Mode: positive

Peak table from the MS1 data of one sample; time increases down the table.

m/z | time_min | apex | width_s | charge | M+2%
344.175 | 3.51 | 1.9e1 | 4 | - | -
374.225 | 3.52 | 3.8e1 | 4 | - | -
259.102 | 3.53 | 3.3e1 | 4 | - | -
158.007 | 3.53 | 2.4e1 | 6 | - | -
163.097 | 3.55 | 4.2e1 | 3 | - | -
316.219 | 3.55 | 1.5e1 | 3 | - | -
117.090 | 3.56 | 5.5e1 | 3 | - | -
363.092 | 3.56 | 4.8e1 | 3 | - | -
457.100 | 3.56 | 3.8e1 | 5 | - | -
594.777 | 3.56 | 3.8e1 | 3 | - | -
370.200 | 3.56 | 3.6e1 | 3 | - | -
127.074 | 3.57 | 4.3e1 | 3 | - | -
457.108 | 3.57 | 3.7e1 | 4 | - | -
157.999 | 3.59 | 2.7e1 | 15 | - | -
186.954 | 3.59 | 2.9e1 | 9 | - | -
147.040 | 3.60 | 1.9e1 | 3 | - | -
707.035 | 3.60 | 1.4e1 | 4 | - | -
634.059 | 3.61 | 3.8e1 | 4 | - | -
612.098 | 3.61 | 1.4e1 | 4 | - | -
634.536 | 3.61 | 1.3e1 | 3 | - | -
694.074 | 3.62 | 5.7e1 | 4 | - | -
608.088 | 3.62 | 5.2e1 | 3 | - | -
607.593 | 3.62 | 4.2e1 | 3 | - | -
611.104 | 3.62 | 2.6e1 | 4 | - | -
1741.426 | 3.62 | 2.3e1 | 2 | - | -
318.029 | 3.62 | 1.5e1 | 4 | - | -
130.155 | 3.63 | 2.5e1 | 5 | - | -
369.112 | 3.66 | 2.3e1 | 3 | - | -
467.112 | 3.68 | 5.1e1 | 3 | - | -
263.138 | 3.70 | 3.9e1 | 4 | - | -
111.979 | 3.70 | 1.6e1 | 5 | - | -
147.042 | 3.71 | 4.4e1 | 4 | - | -
128.950 | 3.71 | 4.2e1 | 39 | - | -
655.177 | 3.71 | 3.1e1 | 3 | - | -
773.192 | 3.72 | 5.0e1 | 3 | 1 | -
744.194 | 3.72 | 2.4e1 | 2 | - | -
652.126 | 3.72 | 1.4e1 | 2 | - | -
141.958 | 3.73 | 4.7e1 | 20 | - | -
420.238 | 3.73 | 3.2e1 | 4 | - | -
111.017 | 3.73 | 3.0e1 | 11 | - | -
158.003 | 3.75 | 2.4e1 | 9 | - | -
667.835 | 3.75 | 3.9e1 | 3 | 2 | -
186.953 | 3.76 | 2.5e1 | 8 | - | -
245.184 | 3.77 | 4.8e1 | 4 | - | -
111.981 | 3.77 | 1.6e1 | 10 | - | -
596.146 | 3.78 | 4.9e1 | 5 | - | -
409.173 | 3.78 | 2.8e1 | 3 | - | -
1217.197 | 3.80 | 3.9e1 | 3 | - | -
345.200 | 3.80 | 1.7e1 | 5 | - | -
607.588 | 3.81 | 6.1e1 | 4 | - | -
680.057 | 3.81 | 5.8e1 | 4 | - | -
581.710 | 3.81 | 4.1e1 | 4 | - | -
604.119 | 3.81 | 2.1e1 | 4 | - | -
724.042 | 3.81 | 2.8e1 | 3 | - | -
318.199 | 3.82 | 2.7e1 | 3 | - | -
603.119 | 3.83 | 5.7e1 | 7 | - | -
338.545 | 3.83 | 2.3e1 | 7 | - | -
632.074 | 3.83 | 1.3e1 | 6 | - | -
177.053 | 3.84 | 3.0e1 | 4 | - | -
431.265 | 3.84 | 2.4e1 | 5 | - | -
380.211 | 3.84 | 1.7e1 | 3 | - | -
318.027 | 3.86 | 2.0e1 | 3 | - | -
634.041 | 3.86 | 6.1e1 | 5 | - | -
246.189 | 3.86 | 4.1e1 | 3 | - | -
634.051 | 3.87 | 7.2e1 | 8 | - | -
425.151 | 3.87 | 2.0e1 | 3 | - | -
341.131 | 3.89 | 4.5e1 | 3 | - | -
619.076 | 3.89 | 3.9e1 | 6 | - | -
1183.219 | 3.89 | 3.0e1 | 3 | - | -
593.108 | 3.89 | 2.3e1 | 4 | - | -
601.102 | 3.89 | 2.2e1 | 4 | - | -
549.142 | 3.90 | 2.2e1 | 3 | - | -
111.019 | 3.90 | 2.1e1 | 7 | - | -
263.132 | 3.90 | 2.0e1 | 11 | - | -
463.170 | 3.91 | 3.5e1 | 3 | - | -
328.030 | 3.91 | 2.9e1 | 2 | - | -
773.180 | 3.92 | 1.5e1 | 3 | - | -
633.124 | 3.93 | 4.8e1 | 4 | - | -
333.031 | 3.93 | 2.0e1 | 3 | - | -
644.138 | 3.94 | 5.1e1 | 4 | - | -
448.089 | 3.94 | 1.8e1 | 4 | - | -
627.138 | 3.95 | 5.4e1 | 3 | - | -
1001.103 | 3.96 | 1.4e1 | 3 | - | -
332.211 | 3.97 | 2.7e1 | 2 | - | -
461.243 | 3.97 | 1.4e1 | 5 | - | -
130.008 | 3.98 | 1.4e1 | 5 | - | -
141.957 | 4.01 | 3.5e1 | 19 | - | -
435.966 | 4.02 | 4.7e1 | 5 | - | -
141.961 | 4.02 | 3.1e1 | 5 | - | -
635.278 | 4.02 | 1.8e1 | 4 | - | -
431.989 | 4.03 | 4.9e1 | 3 | - | -
186.954 | 4.03 | 1.9e1 | 4 | - | -
112.011 | 4.03 | 1.6e1 | 2 | - | -
353.048 | 4.03 | 6.5e1 | 6 | 1 | -
610.247 | 4.03 | 4.4e1 | 4 | - | -
263.136 | 4.03 | 3.2e1 | 7 | - | -
111.019 | 4.03 | 1.6e1 | 2 | - | -
476.996 | 4.03 | 1.3e1 | 3 | - | -
660.796 | 4.04 | 3.5e1 | 5 | - | -
416.227 | 4.05 | 2.8e1 | 3 | - | -
593.101 | 4.06 | 3.4e1 | 3 | - | -
664.054 | 4.07 | 5.2e1 | 3 | - | -
619.061 | 4.07 | 4.9e1 | 4 | - | -
1151.268 | 4.07 | 4.3e1 | 2 | - | -
1153.258 | 4.07 | 3.6e1 | 3 | - | -
433.097 | 4.07 | 1.3e1 | 5 | - | -
1184.184 | 4.08 | 5.4e1 | 3 | - | -
603.097 | 4.08 | 3.5e1 | 5 | - | -
569.687 | 4.08 | 1.9e1 | 3 | - | -
587.122 | 4.08 | 6.9e1 | 5 | - | -
342.067 | 4.10 | 3.1e1 | 3 | - | -
582.143 | 4.10 | 2.1e1 | 4 | - | -
728.026 | 4.10 | 1.8e1 | 3 | - | -
437.980 | 4.11 | 7.4e1 | 4 | - | -
1069.086 | 4.11 | 5.5e1 | 2 | - | -
481.975 | 4.11 | 2.7e1 | 3 | - | -
322.171 | 4.12 | 6.2e1 | 3 | - | -
401.152 | 4.13 | 2.3e1 | 4 | - | -
431.083 | 4.14 | 4.2e1 | 4 | - | -
186.958 | 4.14 | 1.4e1 | 5 | - | -
448.097 | 4.14 | 7.0e1 | 3 | - | -
375.118 | 4.14 | 2.5e1 | 4 | - | -
128.951 | 4.15 | 3.3e1 | 8 | - | -
642.264 | 4.15 | 2.5e1 | 4 | - | -
902.115 | 4.15 | 1.8e1 | 3 | - | -
610.253 | 4.16 | 3.4e1 | 14 | - | -
592.093 | 4.17 | 5.6e1 | 3 | - | -
1693.420 | 4.17 | 5.3e1 | 3 | 1 | -
569.518 | 4.17 | 1.8e1 | 4 | - | -
1746.312 | 4.17 | 1.4e1 | 4 | - | -
1130.272 | 4.18 | 7.0e1 | 3 | - | -
1182.189 | 4.18 | 5.8e1 | 2 | - | -
330.546 | 4.18 | 3.2e1 | 4 | - | -
665.062 | 4.18 | 2.9e1 | 5 | - | -
587.129 | 4.19 | 4.8e1 | 6 | - | -
130.963 | 4.19 | 3.7e1 | 3 | - | -
577.138 | 4.21 | 2.0e1 | 4 | - | -
111.019 | 4.22 | 3.0e1 | 4 | - | -
348.055 | 4.23 | 1.3e1 | 4 | - | -
758.200 | 4.24 | 2.0e1 | 4 | - | -
627.146 | 4.25 | 1.4e1 | 7 | - | -
237.185 | 4.25 | 6.0e1 | 4 | - | -
186.955 | 4.25 | 2.3e1 | 10 | - | -
110.018 | 4.26 | 1.3e1 | 4 | - | -
168.065 | 4.28 | 3.4e1 | 3 | - | -
651.076 | 4.30 | 3.7e1 | 4 | - | -
346.232 | 4.30 | 3.1e1 | 3 | - | -
619.122 | 4.30 | 2.9e1 | 5 | - | -
1189.283 | 4.30 | 2.3e1 | 2 | - | -
633.114 | 4.30 | 3.7e1 | 5 | - | -
1060.487 | 4.30 | 2.7e1 | 3 | - | -
533.154 | 4.30 | 2.5e1 | 3 | - | -
1213.268 | 4.30 | 2.4e1 | 3 | - | -
648.577 | 4.30 | 1.4e1 | 3 | - | -
594.129 | 4.31 | 2.2e1 | 6 | - | -
325.032 | 4.32 | 2.0e1 | 2 | - | -
279.168 | 4.34 | 6.3e1 | 3 | - | -
787.197 | 4.34 | 1.4e1 | 5 | - | -
113.963 | 4.35 | 5.0e1 | 17 | - | -
359.229 | 4.35 | 1.6e1 | 3 | - | -
483.210 | 4.35 | 1.4e1 | 4 | - | -
141.957 | 4.35 | 4.1e1 | 10 | - | -
115.963 | 4.35 | 1.6e1 | 5 | - | -
737.133 | 4.36 | 4.9e1 | 4 | - | -
130.966 | 4.36 | 4.8e1 | 20 | - | -
579.156 | 4.37 | 3.8e1 | 4 | - | -
157.997 | 4.37 | 2.8e1 | 6 | - | -
111.016 | 4.37 | 2.4e1 | 10 | - | -
158.001 | 4.38 | 2.3e1 | 5 | - | -
566.139 | 4.39 | 6.5e1 | 5 | - | -
518.212 | 4.39 | 3.0e1 | 4 | - | -
756.175 | 4.40 | 6.0e1 | 3 | - | -
811.100 | 4.40 | 5.6e1 | 4 | - | -
755.158 | 4.40 | 4.8e1 | 3 | - | -
516.007 | 4.40 | 1.9e1 | 4 | - | -
598.171 | 4.40 | 1.6e1 | 4 | - | -
147.044 | 4.41 | 1.8e1 | 3 | - | -
665.069 | 4.41 | 1.5e1 | 4 | - | -
285.167 | 4.41 | 4.8e1 | 5 | - | -
429.208 | 4.41 | 3.0e1 | 4 | - | -
1302.233 | 4.43 | 6.9e1 | 4 | - | -
647.143 | 4.43 | 4.4e1 | 6 | - | -
285.164 | 4.43 | 3.9e1 | 4 | - | -
1304.223 | 4.43 | 2.9e1 | 2 | - | -
649.124 | 4.43 | 2.1e1 | 4 | - | -
644.312 | 4.43 | 1.7e1 | 4 | - | -
320.072 | 4.44 | 6.0e1 | 3 | - | -
1466.286 | 4.44 | 2.2e1 | 3 | - | -
337.039 | 4.45 | 2.7e1 | 4 | - | -
302.205 | 4.45 | 2.1e1 | 3 | - | -
537.147 | 4.46 | 4.6e1 | 5 | - | -
804.076 | 4.46 | 2.0e1 | 4 | 3 | -
805.087 | 4.46 | 1.5e1 | 2 | - | -
346.228 | 4.47 | 3.2e1 | 3 | - | -
736.729 | 4.48 | 5.2e1 | 5 | 3 | -
155.032 | 4.48 | 3.2e1 | 4 | - | -
475.235 | 4.49 | 2.4e1 | 3 | - | -
737.734 | 4.49 | 1.9e1 | 3 | - | -
497.209 | 4.50 | 3.1e1 | 3 | - | -
374.224 | 4.52 | 5.9e1 | 3 | - | -
514.895 | 4.52 | 1.7e1 | 3 | - | -
771.188 | 4.52 | 6.2e1 | 3 | 1 | -
686.126 | 4.53 | 5.2e1 | 3 | - | -
777.060 | 4.54 | 4.4e1 | 4 | - | -
577.141 | 4.54 | 4.3e1 | 4 | - | -
201.119 | 4.54 | 2.8e1 | 3 | - | -
677.189 | 4.55 | 3.3e1 | 3 | - | -
128.950 | 4.56 | 3.7e1 | 13 | - | -
597.155 | 4.57 | 1.9e1 | 4 | - | -
302.205 | 4.59 | 6.3e1 | 2 | - | -
609.175 | 4.59 | 5.4e1 | 3 | - | -
143.115 | 4.59 | 2.3e1 | 4 | - | -
759.179 | 4.59 | 1.3e1 | 3 | - | -
757.172 | 4.60 | 5.7e1 | 6 | - | -
611.141 | 4.61 | 3.5e1 | 4 | - | -
112.013 | 4.61 | 1.6e1 | 5 | - | -
130.968 | 4.62 | 3.8e1 | 4 | - | -
113.964 | 4.63 | 5.7e1 | 26 | - | -
363.137 | 4.63 | 4.1e1 | 3 | - | -
163.130 | 4.63 | 3.7e1 | 4 | - | -
447.203 | 4.63 | 1.5e1 | 3 | - | -
581.133 | 4.63 | 6.5e1 | 3 | - | -
141.958 | 4.63 | 3.8e1 | 5 | - | -
285.163 | 4.64 | 6.2e1 | 4 | - | -
342.130 | 4.67 | 6.0e1 | 3 | - | -
594.136 | 4.67 | 4.2e1 | 4 | - | -
128.953 | 4.67 | 3.5e1 | 6 | - | -
609.169 | 4.68 | 5.5e1 | 2 | - | -
759.192 | 4.68 | 5.4e1 | 2 | - | -
130.964 | 4.68 | 4.2e1 | 5 | - | -
610.165 | 4.68 | 2.3e1 | 5 | - | -
313.130 | 4.68 | 3.7e1 | 4 | - | -
789.190 | 4.68 | 2.2e1 | 4 | - | -
707.194 | 4.69 | 1.4e1 | 5 | - | -
148.049 | 4.70 | 4.4e1 | 3 | - | -
351.987 | 4.70 | 3.2e1 | 4 | - | -
289.990 | 4.71 | 3.8e1 | 3 | - | -
584.220 | 4.71 | 2.6e1 | 3 | - | -
280.055 | 4.71 | 2.3e1 | 3 | - | -
110.017 | 4.74 | 1.6e1 | 20 | - | -
831.212 | 4.75 | 4.6e1 | 4 | 1 | -
111.018 | 4.75 | 3.5e1 | 29 | - | -
907.231 | 4.75 | 1.8e1 | 3 | - | -
577.144 | 4.76 | 7.2e1 | 11 | 1 | -
344.249 | 4.76 | 5.3e1 | 5 | - | -
316.036 | 4.76 | 1.9e1 | 5 | - | -
111.983 | 4.77 | 1.4e1 | 5 | - | -
801.215 | 4.78 | 6.3e1 | 3 | - | -
141.955 | 4.78 | 3.9e1 | 9 | - | -
186.951 | 4.78 | 2.4e1 | 3 | - | -
157.998 | 4.78 | 2.1e1 | 5 | - | -
211.127 | 4.79 | 2.8e1 | 3 | - | -
489.198 | 4.80 | 2.4e1 | 4 | - | -
482.252 | 4.81 | 3.1e1 | 4 | - | -
707.204 | 4.83 | 6.7e1 | 3 | - | -
186.958 | 4.83 | 2.2e1 | 7 | - | -
854.111 | 4.85 | 6.9e1 | 4 | - | -
855.120 | 4.85 | 6.4e1 | 4 | - | -
758.348 | 4.85 | 3.2e1 | 4 | - | -
428.066 | 4.85 | 3.1e1 | 4 | - | -
209.151 | 4.85 | 4.2e1 | 3 | - | -
800.179 | 4.86 | 4.7e1 | 4 | - | -
833.194 | 4.86 | 4.3e1 | 3 | - | -
624.275 | 4.86 | 3.0e1 | 5 | - | -
334.974 | 4.86 | 2.4e1 | 3 | - | -
1541.391 | 4.87 | 5.6e1 | 4 | - | -
1571.398 | 4.87 | 4.4e1 | 4 | - | -
165.056 | 4.87 | 4.2e1 | 4 | - | -
1596.325 | 4.87 | 2.5e1 | 3 | - | -
211.130 | 4.88 | 4.8e1 | 4 | - | -
195.061 | 4.88 | 4.5e1 | 2 | - | -
797.653 | 4.88 | 3.1e1 | 3 | - | -
782.615 | 4.88 | 2.8e1 | 3 | - | -
624.257 | 4.88 | 2.8e1 | 5 | - | -
785.181 | 4.88 | 2.7e1 | 4 | - | -
809.140 | 4.88 | 2.5e1 | 4 | - | -
565.152 | 4.88 | 2.4e1 | 3 | - | -
824.115 | 4.89 | 7.4e1 | 3 | - | -
1263.310 | 4.89 | 5.2e1 | 3 | - | -
1594.304 | 4.89 | 3.8e1 | 5 | - | -
793.185 | 4.90 | 6.3e1 | 3 | - | -
648.061 | 4.90 | 3.7e1 | 3 | - | -
158.003 | 4.90 | 3.1e1 | 17 | - | -
128.953 | 4.90 | 3.0e1 | 4 | - | -
111.015 | 4.91 | 2.4e1 | 4 | - | -
625.166 | 4.93 | 4.4e1 | 4 | - | -
141.959 | 4.93 | 4.1e1 | 9 | - | -
663.294 | 4.93 | 2.3e1 | 3 | - | -
851.248 | 4.94 | 4.7e1 | 3 | - | -
706.291 | 4.94 | 2.5e1 | 3 | - | -
366.201 | 4.94 | 2.4e1 | 2 | - | -
707.205 | 4.95 | 7.1e1 | 4 | - | -
677.190 | 4.95 | 6.9e1 | 3 | - | -
717.170 | 4.95 | 1.4e1 | 3 | - | -
113.961 | 4.96 | 4.9e1 | 5 | - | -
321.064 | 4.96 | 3.5e1 | 4 | - | -
596.160 | 4.96 | 3.2e1 | 5 | - | -
433.092 | 4.96 | 2.0e1 | 5 | - | -
567.158 | 4.97 | 6.1e1 | 3 | - | -
579.156 | 4.97 | 6.1e1 | 5 | - | -
331.146 | 4.97 | 4.5e1 | 3 | - | -
495.117 | 4.97 | 4.4e1 | 3 | - | -
267.152 | 4.97 | 1.7e1 | 3 | - | -
355.110 | 4.99 | 5.9e1 | 4 | - | -
102.011 | 4.99 | 1.5e1 | 17 | - | -
141.960 | 5.00 | 4.0e1 | 8 | - | -
110.016 | 5.00 | 1.3e1 | 21 | - | -
267.156 | 5.01 | 5.2e1 | 2 | - | -
482.249 | 5.01 | 4.5e1 | 4 | - | -
773.176 | 5.01 | 3.4e1 | 3 | - | -
619.201 | 5.01 | 1.6e1 | 4 | - | -
594.256 | 5.01 | 5.2e1 | 16 | - | -
503.178 | 5.01 | 4.7e1 | 2 | - | -
518.131 | 5.02 | 4.8e1 | 4 | - | -
624.266 | 5.02 | 2.8e1 | 3 | - | -
677.173 | 5.02 | 2.4e1 | 3 | - | -
209.148 | 5.03 | 1.6e1 | 4 | - | -
595.282 | 5.04 | 1.6e1 | 5 | - | -
538.252 | 5.04 | 1.4e1 | 4 | - | -
128.951 | 5.05 | 4.7e1 | 11 | - | -
578.154 | 5.05 | 4.3e1 | 3 | - | -
141.955 | 5.06 | 4.6e1 | 4 | - | -
158.004 | 5.06 | 2.7e1 | 9 | - | -
186.953 | 5.07 | 2.9e1 | 10 | - | -
589.180 | 5.07 | 5.8e1 | 2 | - | -
741.204 | 5.07 | 1.9e1 | 4 | - | -
657.161 | 5.08 | 1.5e1 | 7 | - | -
130.966 | 5.12 | 4.4e1 | 15 | - | -
271.077 | 5.12 | 2.2e1 | 2 | - | -
177.051 | 5.13 | 3.4e1 | 6 | - | -
479.106 | 5.13 | 2.6e1 | 3 | - | -
318.028 | 5.14 | 4.4e1 | 4 | - | -
141.952 | 5.14 | 3.7e1 | 6 | - | -
551.174 | 5.14 | 3.4e1 | 3 | - | -
945.810 | 5.14 | 2.1e1 | 4 | - | -
875.237 | 5.14 | 2.0e1 | 3 | - | -
351.069 | 5.16 | 6.7e1 | 5 | 1 | -
519.222 | 5.16 | 4.5e1 | 4 | - | -
519.235 | 5.17 | 3.6e1 | 5 | - | -
542.300 | 5.17 | 2.4e1 | 4 | - | -
528.288 | 5.17 | 1.7e1 | 6 | - | -
182.978 | 5.17 | 1.5e1 | 5 | - | -
130.964 | 5.18 | 4.1e1 | 5 | - | -
113.963 | 5.18 | 5.2e1 | 35 | - | -
100.507 | 5.18 | 1.4e1 | 5 | - | -
158.000 | 5.20 | 2.5e1 | 7 | - | -
550.210 | 5.21 | 2.3e1 | 4 | - | -
111.984 | 5.23 | 2.0e1 | 5 | - | -
209.152 | 5.23 | 7.1e1 | 3 | - | -
401.155 | 5.24 | 5.4e1 | 4 | - | -
263.972 | 5.25 | 3.9e1 | 4 | - | -
743.228 | 5.25 | 2.9e1 | 4 | - | -
105.033 | 5.26 | 4.2e1 | 3 | - | -
220.169 | 5.26 | 2.3e1 | 3 | - | -
288.998 | 5.26 | 1.9e1 | 3 | - | -
264.975 | 5.26 | 1.8e1 | 3 | - | -
154.994 | 5.26 | 1.6e1 | 6 | - | -
875.152 | 5.27 | 3.4e1 | 4 | - | -
123.046 | 5.27 | 3.2e1 | 3 | - | -
677.199 | 5.27 | 2.5e1 | 4 | - | -
163.037 | 5.28 | 1.6e1 | 3 | - | -
1351.299 | 5.29 | 5.7e1 | 4 | - | -
128.953 | 5.30 | 2.8e1 | 4 | - | -
633.079 | 5.30 | 2.7e1 | 3 | - | -
588.070 | 5.31 | 6.9e1 | 4 | - | -
592.042 | 5.32 | 5.6e1 | 5 | - | -
1531.260 | 5.32 | 5.0e1 | 3 | - | -
757.177 | 5.32 | 3.8e1 | 3 | - | -
509.133 | 5.32 | 2.8e1 | 4 | - | -
1010.185 | 5.32 | 2.4e1 | 3 | - | -
330.066 | 5.32 | 2.2e1 | 4 | - | -
689.196 | 5.33 | 4.6e1 | 3 | - | -
832.196 | 5.34 | 1.4e1 | 3 | - | -
416.262 | 5.34 | 4.4e1 | 3 | - | -
507.100 | 5.34 | 4.2e1 | 4 | 1 | -
191.140 | 5.35 | 5.7e1 | 4 | - | -
141.961 | 5.35 | 3.7e1 | 4 | - | -
799.138 | 5.35 | 2.3e1 | 4 | - | -
130.005 | 5.35 | 1.9e1 | 4 | - | -
186.957 | 5.36 | 2.9e1 | 4 | - | -
195.134 | 5.37 | 6.0e1 | 3 | - | -
801.196 | 5.37 | 2.0e1 | 5 | - | -
128.954 | 5.39 | 4.3e1 | 4 | - | -
130.966 | 5.40 | 5.0e1 | 18 | - | -
677.194 | 5.40 | 3.4e1 | 7 | - | -
836.246 | 5.40 | 3.6e1 | 3 | - | -
678.180 | 5.40 | 1.9e1 | 3 | - | -
115.960 | 5.40 | 1.4e1 | 5 | - | -
141.957 | 5.41 | 3.8e1 | 22 | - | -
520.221 | 5.42 | 4.4e1 | 3 | 1 | -
867.237 | 5.42 | 2.1e1 | 5 | - | -
867.271 | 5.43 | 1.8e1 | 7 | - | -
111.018 | 5.44 | 4.6e1 | 38 | - | -
128.950 | 5.46 | 4.6e1 | 9 | - | -
520.227 | 5.47 | 3.3e1 | 5 | - | -
853.189 | 5.47 | 1.7e1 | 4 | - | -
186.950 | 5.49 | 3.0e1 | 5 | - | -
509.124 | 5.50 | 3.3e1 | 3 | - | -
115.964 | 5.51 | 1.5e1 | 8 | - | -
963.248 | 5.52 | 4.2e1 | 4 | - | -
